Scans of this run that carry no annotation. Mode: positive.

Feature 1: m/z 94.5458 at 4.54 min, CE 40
{"mass_to_charge": [62.024, 63.023, 71.030, 72.028, 80.035, 82.014], "int": [59, 10, 100, 19, 3, 12]}

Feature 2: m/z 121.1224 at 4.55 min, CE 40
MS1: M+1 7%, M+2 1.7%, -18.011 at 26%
{"mass_to_charge": [65.039, 79.055, 91.055, 92.056, 93.070, 103.054, 104.059, 105.070, 107.073], "int": [57, 41, 52, 37, 100, 36, 78, 42, 49]}

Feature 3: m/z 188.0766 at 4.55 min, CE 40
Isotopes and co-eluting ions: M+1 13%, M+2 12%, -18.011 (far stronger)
{"mass_to_charge": [68.983, 86.993, 105.003, 110.009, 118.065, 123.013, 128.019, 146.061, 147.050, 165.063], "int": [54, 100, 75, 5, 6, 5, 10, 11, 37, 6]}

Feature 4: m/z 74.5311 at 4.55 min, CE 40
{"mass_to_charge": [56.050, 57.034, 58.029, 62.024, 62.525, 63.023, 65.497, 71.030, 71.530, 72.028], "int": [15, 14, 12, 9, 36, 32, 5, 12, 94, 100]}

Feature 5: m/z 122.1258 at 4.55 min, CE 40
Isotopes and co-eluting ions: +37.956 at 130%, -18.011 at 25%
{"mass_to_charge": [79.054, 80.050, 81.070, 82.014, 95.049, 100.025, 107.073, 118.035], "int": [3, 14, 4, 63, 3, 100, 3, 15]}

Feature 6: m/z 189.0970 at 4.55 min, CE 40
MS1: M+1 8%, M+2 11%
{"mass_to_charge": [68.983, 69.983, 86.993, 87.994, 105.003, 106.005, 123.014, 147.050, 148.051, 165.061], "int": [50, 5, 98, 14, 100, 13, 7, 36, 5, 8]}

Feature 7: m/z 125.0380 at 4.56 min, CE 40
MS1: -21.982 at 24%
{"mass_to_charge": [79.054, 84.012, 84.960, 98.101, 100.025, 102.022, 102.970, 106.073, 107.079, 120.033], "int": [5, 29, 100, 9, 9, 49, 8, 28, 23, 8]}

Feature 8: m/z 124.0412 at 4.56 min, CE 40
{"mass_to_charge": [69.034, 82.014, 83.015, 84.011, 100.024, 101.025, 102.022, 106.073, 107.079, 124.039], "int": [12, 19, 53, 56, 25, 85, 100, 41, 22, 56]}

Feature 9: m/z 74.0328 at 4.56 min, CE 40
{"mass_to_charge": [62.024, 62.525, 63.023, 71.030, 71.530, 72.028], "int": [42, 7, 7, 100, 19, 14]}

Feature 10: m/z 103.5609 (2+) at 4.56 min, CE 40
{"mass_to_charge": [60.081, 62.024, 62.525, 71.030, 71.530, 72.028, 80.035, 82.014, 100.025, 101.026], "int": [6, 33, 6, 100, 18, 14, 10, 28, 33, 6]}

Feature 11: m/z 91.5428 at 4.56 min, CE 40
{"mass_to_charge": [62.024, 65.039, 66.022, 71.029, 72.028, 72.937, 73.047, 80.037, 82.014, 84.011], "int": [12, 38, 13, 38, 8, 9, 100, 12, 62, 9]}

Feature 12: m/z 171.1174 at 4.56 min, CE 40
{"mass_to_charge": [69.983, 70.980, 86.993, 87.994, 88.990, 106.004, 107.001, 125.112, 129.020, 130.017], "int": [65, 63, 47, 100, 95, 79, 69, 77, 61, 53]}

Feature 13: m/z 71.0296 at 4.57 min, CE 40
{"mass_to_charge": [50.837, 53.003, 55.055, 55.867, 57.058, 62.024, 62.525, 63.023, 71.030], "int": [3, 5, 44, 4, 11, 38, 7, 5, 100]}

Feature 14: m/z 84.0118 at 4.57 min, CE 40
{"mass_to_charge": [56.050, 56.058, 63.023, 72.028, 81.034, 84.012], "int": [3, 4, 46, 100, 4, 10]}

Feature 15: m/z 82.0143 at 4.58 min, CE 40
{"mass_to_charge": [55.055, 62.024, 71.030, 80.035, 82.014], "int": [10, 56, 100, 3, 15]}

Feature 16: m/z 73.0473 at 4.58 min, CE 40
{"mass_to_charge": [55.055, 61.011, 62.024, 62.525, 71.030, 71.530, 73.047], "int": [9, 3, 39, 4, 100, 13, 18]}

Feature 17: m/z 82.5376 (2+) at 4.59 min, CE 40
{"mass_to_charge": [55.055, 62.024, 62.525, 63.023, 71.030, 71.530, 72.028, 80.035, 100.024], "int": [12, 51, 9, 7, 100, 20, 14, 3, 13]}

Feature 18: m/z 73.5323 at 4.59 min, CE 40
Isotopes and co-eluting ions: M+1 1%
{"mass_to_charge": [55.055, 61.011, 62.024, 62.525, 63.023, 71.030, 71.530, 72.028], "int": [8, 4, 43, 7, 6, 100, 17, 11]}

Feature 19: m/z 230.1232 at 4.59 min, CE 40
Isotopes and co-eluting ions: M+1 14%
{"mass_to_charge": [68.983, 84.960, 86.993, 105.003, 110.009, 128.020, 147.050, 165.062, 190.990, 216.779], "int": [54, 21, 100, 61, 30, 48, 86, 21, 20, 28]}

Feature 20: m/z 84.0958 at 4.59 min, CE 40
{"mass_to_charge": [53.003, 56.058, 63.023, 72.028, 81.033], "int": [4, 4, 46, 100, 4]}

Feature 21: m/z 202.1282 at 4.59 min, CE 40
{"mass_to_charge": [58.999, 78.962, 101.978, 117.040, 118.065, 119.056, 119.073, 119.988, 156.039, 157.042], "int": [5, 5, 5, 6, 12, 4, 12, 8, 100, 9]}

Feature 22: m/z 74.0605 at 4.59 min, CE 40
{"mass_to_charge": [56.050, 62.024, 62.525, 63.023, 71.030, 71.530, 72.028, 74.060], "int": [3, 43, 8, 6, 100, 16, 15, 93]}

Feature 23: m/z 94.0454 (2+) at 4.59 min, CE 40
{"mass_to_charge": [62.024, 62.525, 63.023, 71.030, 71.530, 72.028, 82.014, 100.025], "int": [54, 10, 7, 100, 18, 15, 8, 8]}

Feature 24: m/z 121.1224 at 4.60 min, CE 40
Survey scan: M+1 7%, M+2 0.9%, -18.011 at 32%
{"mass_to_charge": [65.039, 79.054, 93.070, 103.055, 104.058, 105.071, 107.074], "int": [87, 44, 85, 47, 100, 54, 51]}

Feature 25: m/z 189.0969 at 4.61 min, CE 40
{"mass_to_charge": [68.983, 69.983, 86.993, 87.994, 105.003, 106.004, 123.014, 147.050, 148.051, 165.061], "int": [47, 6, 100, 13, 90, 10, 7, 37, 6, 7]}

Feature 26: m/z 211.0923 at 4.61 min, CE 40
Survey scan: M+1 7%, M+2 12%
{"mass_to_charge": [68.983, 82.014, 86.993, 100.025, 105.004, 110.008, 128.019, 129.020, 147.050, 170.066], "int": [63, 23, 78, 13, 38, 47, 100, 13, 65, 12]}

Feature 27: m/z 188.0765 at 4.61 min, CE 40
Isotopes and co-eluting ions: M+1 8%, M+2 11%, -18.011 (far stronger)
{"mass_to_charge": [68.983, 86.993, 105.003, 110.009, 123.013, 128.019, 129.040, 146.060, 147.050, 165.062], "int": [54, 100, 78, 5, 5, 13, 5, 10, 40, 7]}

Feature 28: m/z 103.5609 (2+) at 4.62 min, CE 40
{"mass_to_charge": [62.024, 62.525, 63.023, 71.030, 71.530, 72.028, 80.036, 82.014, 100.025, 101.026], "int": [34, 8, 6, 100, 17, 16, 6, 29, 33, 5]}

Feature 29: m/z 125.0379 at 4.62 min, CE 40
{"mass_to_charge": [69.034, 84.012, 84.960, 97.096, 98.102, 102.022, 105.068, 106.073, 107.079, 108.087], "int": [6, 28, 100, 8, 7, 46, 8, 28, 25, 8]}

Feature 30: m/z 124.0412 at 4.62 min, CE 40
{"mass_to_charge": [82.014, 83.015, 84.012, 100.025, 101.025, 102.022, 106.073, 107.079, 120.032, 124.039], "int": [22, 47, 67, 17, 83, 100, 50, 28, 19, 74]}

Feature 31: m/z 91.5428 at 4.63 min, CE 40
{"mass_to_charge": [56.965, 62.024, 65.039, 66.022, 71.029, 72.028, 72.937, 73.047, 82.014, 83.015], "int": [10, 9, 30, 9, 41, 10, 8, 100, 58, 7]}

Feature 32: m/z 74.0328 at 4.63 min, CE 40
{"mass_to_charge": [56.050, 62.024, 62.525, 63.023, 71.030, 71.530, 72.028], "int": [4, 42, 7, 7, 100, 17, 16]}

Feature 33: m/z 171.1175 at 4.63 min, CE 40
{"mass_to_charge": [69.983, 70.980, 86.993, 87.994, 88.990, 106.004, 107.001, 125.112, 129.020, 130.017], "int": [66, 61, 47, 100, 93, 79, 65, 90, 59, 50]}

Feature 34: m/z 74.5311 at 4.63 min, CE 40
{"mass_to_charge": [56.050, 57.034, 58.029, 62.525, 63.023, 71.029, 71.530, 72.028], "int": [16, 14, 9, 29, 35, 14, 100, 80]}

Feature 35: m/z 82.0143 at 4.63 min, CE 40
{"mass_to_charge": [55.055, 62.024, 71.030, 82.014], "int": [10, 59, 100, 16]}

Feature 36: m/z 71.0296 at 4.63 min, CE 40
{"mass_to_charge": [53.003, 55.055, 57.058, 62.024, 62.525, 63.023, 71.030], "int": [4, 35, 9, 38, 7, 4, 100]}

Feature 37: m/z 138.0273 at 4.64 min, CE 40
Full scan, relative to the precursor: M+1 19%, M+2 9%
{"mass_to_charge": [69.034, 81.071, 83.050, 97.002, 97.065, 115.012, 116.974], "int": [83, 31, 41, 30, 37, 100, 31]}

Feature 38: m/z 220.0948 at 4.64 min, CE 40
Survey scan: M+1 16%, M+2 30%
{"mass_to_charge": [76.964, 99.980, 117.989, 136.000, 137.021, 155.032, 191.989, 201.973, 202.970, 205.159], "int": [100, 40, 76, 35, 60, 47, 47, 59, 48, 52]}

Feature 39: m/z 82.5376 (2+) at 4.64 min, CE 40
{"mass_to_charge": [55.055, 62.024, 62.525, 63.023, 71.030, 71.530, 72.028, 80.035, 100.025], "int": [14, 54, 9, 6, 100, 18, 14, 3, 12]}

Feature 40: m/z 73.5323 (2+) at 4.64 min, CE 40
{"mass_to_charge": [55.055, 62.024, 62.525, 71.030, 71.530, 72.028, 80.035, 82.014, 91.058, 100.025], "int": [10, 38, 6, 100, 14, 14, 5, 16, 8, 17]}

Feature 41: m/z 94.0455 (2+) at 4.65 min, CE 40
{"mass_to_charge": [62.024, 62.525, 63.023, 71.030, 71.530, 72.028, 82.014, 100.025], "int": [56, 10, 7, 100, 19, 14, 10, 9]}

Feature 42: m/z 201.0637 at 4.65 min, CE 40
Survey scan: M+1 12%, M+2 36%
{"mass_to_charge": [76.964, 99.980, 117.990, 118.065, 119.072, 136.000, 154.041, 155.046, 156.038, 190.989], "int": [15, 14, 26, 13, 15, 10, 7, 29, 100, 14]}

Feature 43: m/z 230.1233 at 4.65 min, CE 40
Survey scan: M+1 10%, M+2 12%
{"mass_to_charge": [68.983, 84.960, 86.993, 105.003, 110.009, 128.019, 143.162, 147.050], "int": [62, 24, 100, 57, 20, 45, 13, 100]}

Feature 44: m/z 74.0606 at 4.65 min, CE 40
{"mass_to_charge": [56.050, 62.024, 62.525, 63.023, 71.030, 71.530, 72.028, 74.060], "int": [4, 41, 7, 6, 100, 19, 16, 94]}

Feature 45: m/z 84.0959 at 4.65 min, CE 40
{"mass_to_charge": [56.050, 56.058, 63.023, 72.028, 81.033], "int": [4, 4, 45, 100, 3]}

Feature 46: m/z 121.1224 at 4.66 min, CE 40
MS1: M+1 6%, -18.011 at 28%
{"mass_to_charge": [65.039, 88.970, 93.070, 98.020, 103.055, 104.058, 105.071, 107.073], "int": [39, 42, 93, 41, 39, 100, 44, 52]}

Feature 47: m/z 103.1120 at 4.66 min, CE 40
{"mass_to_charge": [58.065, 60.081, 61.085, 62.024, 71.030, 80.035, 82.014, 95.049, 100.024], "int": [6, 4, 3, 35, 100, 6, 30, 4, 36]}

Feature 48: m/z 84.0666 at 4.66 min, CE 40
{"mass_to_charge": [53.003, 56.050, 56.058, 63.023, 72.028, 81.033], "int": [4, 3, 4, 43, 100, 4]}

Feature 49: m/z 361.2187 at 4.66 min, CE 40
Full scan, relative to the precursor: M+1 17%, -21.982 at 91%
{"mass_to_charge": [70.066, 182.941, 308.027, 312.842, 361.219], "int": [1, 1, 1, 1, 100]}

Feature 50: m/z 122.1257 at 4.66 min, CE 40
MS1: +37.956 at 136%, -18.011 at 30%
{"mass_to_charge": [80.050, 81.070, 82.014, 95.049, 100.025, 118.035], "int": [12, 3, 70, 4, 100, 15]}

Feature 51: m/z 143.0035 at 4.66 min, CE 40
{"mass_to_charge": [60.000, 60.951, 60.996, 101.026, 101.978, 102.022, 118.041, 119.037, 119.988, 137.999], "int": [18, 60, 30, 16, 36, 22, 18, 25, 100, 37]}

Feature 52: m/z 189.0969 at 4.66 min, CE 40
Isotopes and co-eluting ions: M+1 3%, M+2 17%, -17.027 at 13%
{"mass_to_charge": [68.983, 69.983, 86.993, 87.994, 105.003, 106.004, 123.014, 147.050, 148.051, 165.061], "int": [46, 6, 100, 12, 97, 11, 6, 35, 7, 6]}

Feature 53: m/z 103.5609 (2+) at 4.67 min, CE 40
{"mass_to_charge": [60.081, 62.024, 71.030, 71.530, 72.028, 80.036, 82.014, 82.538, 100.025, 101.025], "int": [5, 32, 100, 19, 16, 5, 27, 5, 32, 5]}

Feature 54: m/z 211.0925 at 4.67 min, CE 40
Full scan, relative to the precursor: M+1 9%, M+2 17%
{"mass_to_charge": [68.983, 82.014, 86.993, 100.025, 105.003, 110.009, 128.019, 129.021, 147.051, 165.060], "int": [53, 24, 71, 14, 40, 33, 100, 12, 61, 13]}

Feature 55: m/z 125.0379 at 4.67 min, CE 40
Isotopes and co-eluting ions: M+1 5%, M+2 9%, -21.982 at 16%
{"mass_to_charge": [84.012, 84.960, 98.101, 102.022, 105.067, 106.073, 107.079, 108.045, 108.085, 120.032], "int": [32, 100, 8, 55, 11, 26, 37, 12, 7, 8]}

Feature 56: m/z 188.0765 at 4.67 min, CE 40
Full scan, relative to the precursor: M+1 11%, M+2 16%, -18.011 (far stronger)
{"mass_to_charge": [68.983, 86.993, 105.003, 110.009, 123.014, 128.019, 146.030, 146.060, 147.050, 165.061], "int": [51, 100, 74, 5, 4, 12, 4, 10, 38, 7]}

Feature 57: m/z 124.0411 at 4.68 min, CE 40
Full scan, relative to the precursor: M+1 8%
{"mass_to_charge": [82.014, 83.015, 84.012, 97.095, 101.025, 102.022, 105.066, 106.073, 107.080, 124.039], "int": [17, 55, 73, 19, 87, 100, 16, 64, 58, 74]}

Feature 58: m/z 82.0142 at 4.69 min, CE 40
{"mass_to_charge": [55.055, 62.024, 71.030, 82.014], "int": [10, 58, 100, 16]}

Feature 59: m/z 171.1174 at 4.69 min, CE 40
{"mass_to_charge": [69.983, 70.980, 86.993, 87.994, 88.990, 106.004, 107.001, 125.112, 129.020, 130.017], "int": [68, 63, 46, 100, 90, 74, 71, 93, 51, 48]}

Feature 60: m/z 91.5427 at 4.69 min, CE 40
{"mass_to_charge": [56.965, 57.017, 65.039, 66.022, 71.030, 73.047, 80.035, 82.014], "int": [7, 10, 35, 10, 43, 100, 9, 63]}

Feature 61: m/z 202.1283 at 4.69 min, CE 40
{"mass_to_charge": [58.999, 78.962, 101.978, 117.040, 118.065, 119.073, 119.988, 156.039, 157.044, 191.991], "int": [7, 6, 5, 8, 11, 12, 9, 100, 8, 5]}

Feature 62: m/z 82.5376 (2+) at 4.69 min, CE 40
{"mass_to_charge": [55.055, 62.024, 62.525, 63.023, 71.030, 71.530, 72.028, 80.035, 100.025], "int": [12, 49, 8, 6, 100, 18, 13, 3, 12]}

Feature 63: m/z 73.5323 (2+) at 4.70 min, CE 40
{"mass_to_charge": [55.055, 62.024, 62.525, 63.023, 71.030, 71.530, 72.028, 82.014, 91.057, 100.025], "int": [9, 44, 6, 6, 100, 17, 10, 21, 8, 16]}

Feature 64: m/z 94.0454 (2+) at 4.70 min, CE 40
{"mass_to_charge": [62.024, 62.525, 63.023, 71.030, 71.530, 72.028, 82.014, 100.024], "int": [54, 9, 7, 100, 19, 14, 9, 9]}

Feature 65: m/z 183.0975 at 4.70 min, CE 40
{"mass_to_charge": [56.943, 58.998, 77.039, 82.014, 100.024, 105.034, 106.037, 113.964, 117.040, 141.958], "int": [6, 6, 6, 9, 13, 100, 7, 26, 7, 7]}

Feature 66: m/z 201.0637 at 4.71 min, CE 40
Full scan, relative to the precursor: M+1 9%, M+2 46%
{"mass_to_charge": [58.954, 76.964, 99.980, 117.990, 118.065, 119.072, 136.001, 155.046, 156.038, 190.988], "int": [8, 17, 15, 29, 12, 12, 12, 30, 100, 12]}

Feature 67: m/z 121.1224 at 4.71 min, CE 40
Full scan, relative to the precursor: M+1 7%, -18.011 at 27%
{"mass_to_charge": [65.039, 79.055, 93.070, 104.057, 107.072], "int": [79, 45, 100, 100, 67]}

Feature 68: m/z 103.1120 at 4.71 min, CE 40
{"mass_to_charge": [58.065, 60.081, 61.085, 62.024, 71.030, 80.035, 82.014, 95.049, 100.025, 101.026], "int": [4, 4, 3, 32, 100, 6, 32, 4, 37, 4]}

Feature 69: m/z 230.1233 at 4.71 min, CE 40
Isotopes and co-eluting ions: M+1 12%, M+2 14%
{"mass_to_charge": [68.983, 84.960, 86.993, 105.003, 110.010, 128.019, 147.050, 148.052, 190.989, 215.099], "int": [49, 19, 100, 53, 19, 39, 87, 17, 18, 16]}

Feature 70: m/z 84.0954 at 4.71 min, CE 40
{"mass_to_charge": [53.003, 56.058, 63.023, 72.028, 81.033], "int": [3, 3, 46, 100, 4]}

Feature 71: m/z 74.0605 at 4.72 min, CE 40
{"mass_to_charge": [62.024, 62.525, 63.023, 71.030, 71.530, 72.028, 74.060], "int": [39, 6, 6, 100, 20, 14, 89]}

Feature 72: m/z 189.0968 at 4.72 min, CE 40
{"mass_to_charge": [68.983, 69.983, 86.993, 87.994, 105.003, 106.004, 123.013, 147.050, 148.051, 165.061], "int": [51, 5, 100, 13, 97, 15, 8, 39, 6, 7]}

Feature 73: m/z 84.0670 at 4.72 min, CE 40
{"mass_to_charge": [53.003, 56.050, 56.058, 63.023, 72.028, 81.034], "int": [3, 4, 4, 43, 100, 4]}

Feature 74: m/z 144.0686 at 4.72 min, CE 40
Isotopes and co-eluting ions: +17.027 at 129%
{"mass_to_charge": [60.996, 62.930, 68.983, 84.012, 84.959, 86.993, 115.024, 117.040, 119.037, 121.967], "int": [48, 29, 86, 30, 63, 52, 31, 100, 30, 31]}

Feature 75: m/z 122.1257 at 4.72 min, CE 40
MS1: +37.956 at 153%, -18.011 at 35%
{"mass_to_charge": [79.054, 80.050, 82.014, 95.050, 100.024, 107.073, 118.035], "int": [3, 14, 79, 4, 100, 4, 17]}

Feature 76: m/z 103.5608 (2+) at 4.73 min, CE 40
{"mass_to_charge": [62.024, 62.525, 63.023, 71.030, 71.530, 72.028, 80.035, 82.014, 100.024, 101.025], "int": [38, 5, 5, 100, 17, 10, 7, 28, 31, 5]}

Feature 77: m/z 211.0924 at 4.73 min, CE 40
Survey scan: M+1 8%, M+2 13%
{"mass_to_charge": [68.983, 82.014, 86.993, 105.003, 110.009, 128.019, 129.020, 147.050, 170.066, 182.955], "int": [59, 24, 76, 44, 39, 100, 14, 59, 12, 11]}

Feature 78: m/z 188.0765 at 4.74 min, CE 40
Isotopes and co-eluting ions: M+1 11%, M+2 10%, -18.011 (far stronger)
{"mass_to_charge": [68.983, 86.993, 105.003, 110.009, 123.014, 128.019, 129.040, 146.060, 147.050, 165.062], "int": [53, 100, 74, 5, 5, 12, 5, 8, 41, 6]}

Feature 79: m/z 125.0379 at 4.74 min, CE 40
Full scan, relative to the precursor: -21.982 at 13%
{"mass_to_charge": [84.011, 84.960, 97.095, 98.101, 102.022, 105.067, 106.073, 107.079, 108.045, 120.033], "int": [27, 100, 11, 6, 43, 6, 33, 33, 11, 8]}

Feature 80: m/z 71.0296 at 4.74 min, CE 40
{"mass_to_charge": [53.003, 55.055, 57.058, 62.024, 62.525, 66.968, 71.030], "int": [4, 35, 10, 34, 9, 3, 100]}

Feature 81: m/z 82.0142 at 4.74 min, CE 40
{"mass_to_charge": [55.055, 62.024, 71.030, 82.014], "int": [10, 62, 100, 16]}

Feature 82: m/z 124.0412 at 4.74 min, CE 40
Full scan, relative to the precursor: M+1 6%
{"mass_to_charge": [83.015, 84.012, 100.024, 101.026, 102.022, 105.067, 106.073, 107.079, 119.036, 124.039], "int": [47, 57, 16, 72, 100, 17, 60, 49, 17, 64]}

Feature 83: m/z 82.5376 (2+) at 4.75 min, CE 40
{"mass_to_charge": [55.055, 62.024, 62.525, 63.023, 71.030, 71.530, 72.028, 80.035, 100.025], "int": [12, 48, 8, 6, 100, 18, 14, 4, 11]}

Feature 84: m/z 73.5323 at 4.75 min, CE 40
{"mass_to_charge": [55.055, 61.011, 62.024, 62.525, 63.023, 71.030, 71.530, 72.028], "int": [8, 3, 42, 6, 4, 100, 17, 12]}

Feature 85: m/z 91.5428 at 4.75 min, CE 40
{"mass_to_charge": [56.965, 61.996, 62.025, 65.039, 71.030, 73.047, 74.048, 80.036, 82.014, 84.012], "int": [16, 10, 13, 43, 42, 100, 12, 11, 87, 14]}

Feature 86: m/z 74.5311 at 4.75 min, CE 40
{"mass_to_charge": [56.050, 57.034, 58.029, 62.024, 62.525, 63.023, 71.029, 71.530, 72.028], "int": [12, 11, 11, 6, 38, 36, 13, 100, 79]}

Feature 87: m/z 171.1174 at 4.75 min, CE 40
{"mass_to_charge": [69.983, 70.980, 86.993, 87.994, 88.990, 106.004, 107.001, 125.112, 129.020, 130.017], "int": [63, 63, 46, 96, 91, 73, 72, 100, 51, 53]}

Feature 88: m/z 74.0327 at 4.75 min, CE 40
{"mass_to_charge": [56.050, 62.024, 62.525, 63.023, 71.030, 71.530, 72.028], "int": [3, 42, 6, 6, 100, 17, 15]}

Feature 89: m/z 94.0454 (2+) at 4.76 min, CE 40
{"mass_to_charge": [62.024, 62.525, 63.023, 71.030, 71.530, 72.028, 82.014, 100.025], "int": [55, 9, 7, 100, 20, 14, 8, 8]}

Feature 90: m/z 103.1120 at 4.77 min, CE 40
{"mass_to_charge": [58.066, 60.081, 61.085, 62.024, 71.030, 80.035, 82.014, 95.049, 100.025, 101.026], "int": [4, 5, 6, 39, 100, 8, 32, 4, 38, 3]}

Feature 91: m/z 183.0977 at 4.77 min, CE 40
{"mass_to_charge": [56.943, 58.998, 82.014, 100.024, 105.034, 106.037, 113.964, 117.040, 119.988, 141.958], "int": [6, 7, 11, 15, 100, 6, 27, 10, 7, 9]}

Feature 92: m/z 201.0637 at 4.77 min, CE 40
{"mass_to_charge": [76.964, 99.980, 116.988, 117.990, 118.065, 119.072, 136.001, 155.046, 156.039, 190.988], "int": [16, 15, 6, 25, 9, 11, 9, 26, 100, 13]}

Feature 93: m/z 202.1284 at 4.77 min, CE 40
{"mass_to_charge": [58.998, 78.961, 101.977, 117.040, 118.065, 119.055, 119.073, 119.987, 156.038, 157.040], "int": [6, 6, 5, 8, 11, 5, 12, 10, 100, 8]}

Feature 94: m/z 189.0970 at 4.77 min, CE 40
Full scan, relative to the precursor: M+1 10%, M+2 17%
{"mass_to_charge": [68.983, 69.983, 86.993, 87.994, 105.003, 106.004, 123.013, 147.050, 148.051, 165.061], "int": [48, 5, 100, 12, 90, 12, 7, 37, 6, 7]}

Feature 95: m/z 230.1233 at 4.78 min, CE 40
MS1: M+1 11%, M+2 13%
{"mass_to_charge": [68.983, 82.014, 86.993, 105.003, 128.019, 147.049, 148.053, 165.062, 170.065, 190.989], "int": [71, 17, 100, 64, 38, 87, 14, 14, 17, 19]}

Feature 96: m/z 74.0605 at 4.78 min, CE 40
{"mass_to_charge": [56.050, 62.024, 62.525, 63.023, 71.030, 71.530, 72.028, 74.060], "int": [3, 43, 6, 6, 100, 17, 16, 90]}

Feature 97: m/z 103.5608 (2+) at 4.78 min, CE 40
{"mass_to_charge": [60.081, 61.085, 62.024, 62.525, 71.030, 71.530, 72.028, 82.014, 100.024, 101.026], "int": [5, 5, 32, 5, 100, 16, 11, 26, 30, 5]}

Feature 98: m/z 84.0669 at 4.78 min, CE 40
{"mass_to_charge": [53.003, 56.050, 56.058, 63.023, 72.028, 81.033], "int": [4, 4, 4, 47, 100, 3]}

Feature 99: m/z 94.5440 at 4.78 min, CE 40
{"mass_to_charge": [62.024, 63.023, 71.030, 72.028, 82.014], "int": [59, 9, 100, 20, 10]}

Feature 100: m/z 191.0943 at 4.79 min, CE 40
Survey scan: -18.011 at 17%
{"mass_to_charge": [68.983, 70.980, 82.014, 86.993, 88.991, 107.001, 110.009, 128.020, 149.023, 149.049], "int": [19, 59, 14, 18, 100, 80, 21, 48, 37, 37]}

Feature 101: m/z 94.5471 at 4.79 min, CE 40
{"mass_to_charge": [62.024, 63.023, 71.030, 72.028, 80.035, 82.014], "int": [57, 10, 100, 18, 3, 11]}

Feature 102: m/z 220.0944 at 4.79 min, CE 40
{"mass_to_charge": [76.964, 99.981, 117.990, 137.022, 155.033, 191.990, 192.988, 201.975, 202.972, 205.159], "int": [100, 31, 64, 45, 43, 33, 31, 49, 47, 42]}

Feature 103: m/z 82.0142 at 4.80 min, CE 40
{"mass_to_charge": [55.055, 62.024, 71.030, 82.014], "int": [10, 60, 100, 16]}

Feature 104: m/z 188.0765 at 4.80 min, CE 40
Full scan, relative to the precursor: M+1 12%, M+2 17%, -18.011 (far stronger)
{"mass_to_charge": [68.983, 86.993, 105.003, 110.009, 118.065, 123.013, 128.019, 146.060, 147.050, 165.063], "int": [58, 100, 80, 5, 4, 5, 13, 8, 40, 6]}

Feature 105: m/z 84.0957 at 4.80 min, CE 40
{"mass_to_charge": [53.003, 56.050, 56.058, 63.023, 72.028, 81.034], "int": [4, 3, 3, 44, 100, 4]}

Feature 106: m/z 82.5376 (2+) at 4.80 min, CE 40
{"mass_to_charge": [55.055, 62.024, 62.525, 63.023, 71.030, 71.530, 72.028, 80.035, 100.024], "int": [13, 56, 9, 6, 100, 19, 14, 3, 13]}

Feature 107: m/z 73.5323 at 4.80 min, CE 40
{"mass_to_charge": [55.055, 56.050, 61.011, 62.024, 62.525, 63.023, 71.030, 71.530, 72.028], "int": [8, 4, 4, 47, 7, 4, 100, 18, 12]}

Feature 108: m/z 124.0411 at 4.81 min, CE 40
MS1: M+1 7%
{"mass_to_charge": [82.014, 83.015, 84.012, 97.095, 100.024, 101.025, 102.022, 106.073, 107.080, 124.039], "int": [22, 58, 59, 18, 22, 84, 100, 71, 40, 74]}

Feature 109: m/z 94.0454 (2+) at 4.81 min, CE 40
{"mass_to_charge": [62.024, 62.525, 63.023, 71.029, 71.530, 72.028, 82.014, 82.537, 100.024], "int": [54, 10, 7, 100, 18, 14, 9, 3, 9]}

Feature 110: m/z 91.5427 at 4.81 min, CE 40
{"mass_to_charge": [56.965, 62.024, 65.039, 66.023, 70.999, 71.029, 73.047, 80.037, 82.014, 83.016], "int": [10, 19, 31, 10, 9, 49, 100, 12, 82, 10]}

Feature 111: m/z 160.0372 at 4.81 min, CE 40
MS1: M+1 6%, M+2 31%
{"mass_to_charge": [58.954, 58.998, 76.964, 82.014, 99.980, 100.024, 117.040, 117.991, 119.988, 133.064], "int": [44, 75, 100, 35, 33, 43, 52, 68, 33, 34]}

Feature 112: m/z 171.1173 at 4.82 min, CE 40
{"mass_to_charge": [69.983, 70.980, 86.993, 87.994, 88.990, 106.004, 107.001, 125.112, 129.020, 130.017], "int": [63, 61, 42, 100, 91, 67, 67, 91, 54, 50]}

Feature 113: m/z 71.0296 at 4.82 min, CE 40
{"mass_to_charge": [52.936, 55.055, 56.050, 57.058, 62.024, 62.525, 63.023, 71.030], "int": [4, 38, 4, 11, 41, 5, 4, 100]}

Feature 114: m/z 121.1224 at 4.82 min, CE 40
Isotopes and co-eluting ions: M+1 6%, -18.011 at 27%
{"mass_to_charge": [65.039, 79.054, 91.055, 93.070, 104.058, 107.074], "int": [48, 60, 58, 100, 98, 46]}

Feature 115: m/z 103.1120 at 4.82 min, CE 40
{"mass_to_charge": [58.066, 61.085, 62.024, 71.030, 80.036, 82.014, 95.049, 100.024, 101.026], "int": [3, 4, 37, 100, 7, 28, 3, 34, 3]}

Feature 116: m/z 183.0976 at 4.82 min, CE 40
{"mass_to_charge": [56.943, 58.998, 77.039, 82.014, 100.025, 105.034, 113.964, 117.040, 119.987, 141.958], "int": [7, 8, 7, 12, 16, 100, 23, 12, 8, 6]}

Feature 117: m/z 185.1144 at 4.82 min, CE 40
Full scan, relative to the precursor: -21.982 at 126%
{"mass_to_charge": [68.983, 84.012, 84.960, 102.023, 117.040, 127.024, 145.010, 145.034, 163.046, 185.116], "int": [12, 13, 100, 14, 19, 10, 11, 86, 27, 36]}

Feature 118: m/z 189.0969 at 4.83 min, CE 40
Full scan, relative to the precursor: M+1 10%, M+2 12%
{"mass_to_charge": [68.983, 69.983, 86.993, 87.994, 105.003, 106.004, 123.014, 147.050, 148.052, 165.060], "int": [46, 6, 100, 12, 89, 11, 8, 36, 6, 7]}

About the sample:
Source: Homo sapiens
Mass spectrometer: Thermo Orbitrap Exploris 120
Method: positive ion mode, C18
Material: whole blood
This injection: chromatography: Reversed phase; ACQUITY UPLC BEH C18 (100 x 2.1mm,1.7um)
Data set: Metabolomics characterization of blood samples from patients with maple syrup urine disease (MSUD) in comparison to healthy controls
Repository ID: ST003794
